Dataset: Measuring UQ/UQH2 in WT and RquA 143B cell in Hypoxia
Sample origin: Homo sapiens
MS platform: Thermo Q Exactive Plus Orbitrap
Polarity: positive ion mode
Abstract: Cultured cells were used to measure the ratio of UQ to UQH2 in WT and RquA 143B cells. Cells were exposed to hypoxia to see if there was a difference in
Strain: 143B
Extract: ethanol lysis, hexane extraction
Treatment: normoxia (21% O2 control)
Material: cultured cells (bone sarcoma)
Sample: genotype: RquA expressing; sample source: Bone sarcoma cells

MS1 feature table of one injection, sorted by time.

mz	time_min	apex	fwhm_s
814.616	5.81	1.1e5	24
816.620	5.81	8.4e4	1
844.606	5.81	3.7e4	16
814.637	5.83	1.0e5	9
605.550	5.83	6.2e4	55
813.606	5.83	3.9e4	3
729.521	5.83	3.6e4	9
776.657	5.83	7.2e4	9
840.570	5.83	5.6e4	4
842.652	5.84	4.9e4	4
802.652	5.84	3.9e4	1
776.634	5.87	6.4e4	3
788.881	5.87	3.6e4	2
864.676	5.88	1.2e5	7
704.580	5.88	9.6e4	29
881.722	5.88	9.5e4	4
885.671	5.88	6.6e4	4
863.691	5.89	1.5e5	4
880.718	5.89	1.5e5	4
865.673	5.89	5.3e4	10
628.631	5.89	1.8e5	2
813.614	5.91	3.6e4	6
801.664	5.92	3.5e4	23
817.597	5.93	3.6e4	1
765.524	5.94	1.6e5	74
842.650	5.94	4.2e4	3
862.640	5.94	4.0e4	4
646.648	5.94	3.4e4	1
602.616	5.95	5.3e4	3
802.656	5.95	4.3e4	40
922.784	5.95	5.3e4	5
862.634	5.97	4.1e4	2
724.515	5.97	4.8e4	74
638.647	5.98	3.5e4	2
776.635	5.99	5.6e4	15
685.554	6.00	6.0e4	6
863.691	6.00	4.5e4	3
815.558	6.00	3.4e4	3
816.598	6.01	8.3e4	14
602.615	6.01	5.2e4	9
678.498	6.01	3.9e4	57
863.702	6.02	5.2e4	3
842.675	6.02	5.2e4	9
788.882	6.02	3.8e4	4
844.605	6.02	3.5e4	2
862.684	6.03	4.4e4	2
816.578	6.06	7.3e4	1
730.547	6.06	4.0e4	2
863.690	6.07	3.8e4	2
826.701	6.07	3.7e4	2
851.706	6.07	3.4e4	5
602.621	6.07	5.7e4	1
730.537	6.08	5.2e4	3
729.521	6.08	4.2e4	37
815.656	6.08	3.8e4	3
831.557	6.11	3.5e4	5
788.882	6.11	4.0e4	4
842.652	6.12	4.1e4	2
862.635	6.12	3.8e4	4
817.598	6.12	5.0e4	2
646.636	6.12	3.4e4	14
842.675	6.15	4.1e4	3
816.576	6.16	8.0e4	3
862.634	6.16	4.1e4	3
638.641	6.16	3.6e4	10
788.891	6.16	3.5e4	3
704.564	6.17	6.2e4	2
736.563	6.17	4.2e4	2
788.880	6.19	4.0e4	2
815.556	6.19	3.8e4	3
817.591	6.19	4.6e4	3
704.578	6.19	6.6e4	1
730.539	6.19	4.7e4	8
862.643	6.19	4.3e4	10
643.662	6.19	4.0e4	18
602.620	6.20	5.4e4	6
608.572	6.20	5.3e4	8
858.589	6.20	4.7e4	26
752.538	6.20	4.7e4	26
628.624	6.20	1.6e5	3
813.632	6.20	3.5e4	2
638.620	6.21	6.0e4	2
744.485	6.21	3.9e4	17
844.612	6.21	3.8e4	10
924.796	6.21	3.5e4	4
831.559	6.21	3.4e4	32
687.566	6.22	4.8e4	7
816.576	6.23	8.4e4	5
814.616	6.23	8.1e4	43
846.643	6.24	3.6e4	8
916.754	6.24	5.0e4	5
704.578	6.25	6.1e4	4
776.636	6.26	4.5e4	1
702.520	6.28	4.9e4	11
816.578	6.28	8.6e4	2
776.635	6.29	4.5e4	1
842.673	6.29	3.9e4	2
700.516	6.30	9.8e4	7
602.617	6.30	5.5e4	4
730.543	6.31	4.7e4	5
863.681	6.31	3.8e4	26
816.577	6.32	1.0e5	6
730.534	6.32	5.5e4	3
842.645	6.32	3.7e4	1
704.578	6.32	6.3e4	3
608.570	6.33	5.3e4	21
844.610	6.33	3.5e4	10
799.633	6.33	4.0e4	2
669.624	6.34	3.7e4	32
816.596	6.35	8.4e4	4
776.657	6.35	5.5e4	2
636.586	6.36	4.3e4	30
730.543	6.37	4.7e4	2
846.659	6.37	4.4e4	7
849.681	6.37	4.2e4	8
799.656	6.37	4.2e4	9
704.577	6.38	6.0e4	1
817.595	6.38	4.5e4	3
602.616	6.39	5.6e4	5
842.650	6.39	3.4e4	3
668.620	6.40	7.3e4	33
817.583	6.40	3.9e4	1
862.637	6.41	4.2e4	5
814.631	6.42	8.5e4	2
776.637	6.42	4.7e4	2
788.894	6.44	3.7e4	1
817.590	6.44	4.3e4	2
804.575	6.45	3.9e4	4
640.634	6.45	8.5e4	15
842.649	6.45	3.4e4	2
602.620	6.45	6.0e4	10
778.563	6.45	3.6e4	28
848.654	6.46	3.6e4	1
874.790	6.47	7.4e4	6
862.641	6.47	3.6e4	3
704.564	6.47	4.8e4	2
788.888	6.47	4.3e4	6
641.637	6.47	4.2e4	1
804.569	6.47	4.2e4	6
624.603	6.47	4.1e4	40
606.620	6.47	3.5e4	1
641.654	6.48	3.8e4	2
606.634	6.49	4.5e4	2
817.587	6.49	4.3e4	3
895.714	6.50	5.8e4	8
879.741	6.50	5.6e4	6
875.800	6.50	5.0e4	6
849.773	6.50	4.3e4	4
870.696	6.50	3.7e4	6
730.539	6.52	4.5e4	17
853.724	6.53	1.1e5	6
869.697	6.53	7.5e4	6
817.585	6.53	4.1e4	3
854.726	6.54	6.5e4	6
736.562	6.54	5.2e4	35
704.563	6.54	4.7e4	3
641.652	6.54	4.2e4	4
606.618	6.54	4.0e4	4
827.711	6.57	8.2e4	6
843.689	6.57	5.8e4	7
822.762	6.57	4.8e4	5
704.576	6.58	4.4e4	2
828.713	6.58	4.2e4	5
602.615	6.60	4.6e4	3
817.584	6.62	4.3e4	3
606.618	6.63	3.7e4	4
646.639	6.63	3.3e4	4
602.619	6.64	5.2e4	4
752.537	6.65	3.4e4	9
848.667	6.65	4.1e4	4
817.582	6.65	3.9e4	1
879.632	6.68	5.9e4	16
862.639	6.68	4.3e4	20
606.633	6.70	4.0e4	3
858.579	6.74	3.9e4	1
804.564	6.74	3.6e4	2
602.620	6.74	5.7e4	4
849.684	6.74	3.8e4	15
639.613	6.75	6.4e4	34
704.570	6.76	4.9e4	2
848.681	6.76	4.3e4	10
880.630	6.78	3.4e4	14
752.537	6.78	3.5e4	6
788.896	6.78	3.4e4	2
666.638	6.79	8.0e4	34
664.618	6.79	4.9e4	33
817.590	6.79	4.2e4	2
638.608	6.80	1.3e5	34
602.621	6.80	5.7e4	17
846.654	6.80	3.7e4	2
804.570	6.80	3.7e4	10
606.632	6.80	3.7e4	15
628.632	6.80	1.9e5	139
640.643	6.80	1.1e5	43
817.582	6.80	5.2e4	3
617.644	6.80	5.2e4	27
730.536	6.80	5.0e4	27
643.661	6.80	3.6e4	41
704.554	6.80	4.4e4	5
696.653	6.81	4.3e4	33
